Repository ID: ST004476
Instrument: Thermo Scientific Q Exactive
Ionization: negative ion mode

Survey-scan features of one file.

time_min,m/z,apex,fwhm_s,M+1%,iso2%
6.14,173.956,5.6e4,6,-,-
6.14,252.892,5.3e4,4,-,-
6.14,123.857,4.7e4,4,-,-
6.14,245.845,4.7e4,6,-,-
6.14,350.869,4.5e4,3,-,-
6.14,238.877,4.5e4,7,-,-
6.15,180.923,2.5e5,4,-,-
6.15,157.872,1.0e5,3,-,-
6.15,161.944,9.6e4,6,-,-
6.15,160.949,7.6e4,6,-,-
6.15,92.011,7.6e4,11,-,-
6.15,157.871,6.0e4,3,-,-
6.15,224.803,5.3e4,4,-,-
6.15,96.009,4.6e4,6,-,-
6.16,94.981,4.6e5,6,-,-
6.16,103.040,3.2e5,9,-,-
6.16,155.874,2.8e5,4,-,-
6.16,242.176,2.1e5,13,-,-
6.16,131.071,1.1e5,16,-,-
6.16,165.040,1.1e5,10,-,-
6.16,112.040,1.0e5,11,-,-
6.16,90.028,9.5e4,7,-,-
6.16,145.050,9.5e4,6,-,-
6.16,107.994,9.4e4,10,-,-
6.16,127.040,6.6e4,10,-,-
6.16,105.019,6.1e4,3,-,-
6.16,392.937,6.1e4,4,-,-
6.16,202.026,6.0e4,8,-,-
6.16,156.971,4.7e4,3,-,-
6.16,159.869,4.4e4,3,-,-
6.16,181.134,3.0e5,11,-,-
6.16,136.862,2.6e5,4,-,-
6.16,314.946,2.0e5,16,-,-
6.16,137.024,1.8e5,5,-,-
6.16,138.860,1.7e5,3,-,-
6.16,128.035,1.5e5,9,-,-
6.16,278.929,1.4e5,3,-,-
6.16,84.009,1.4e5,16,-,-
6.16,294.960,1.4e5,2,-,-
6.16,96.970,1.3e5,10,-,-
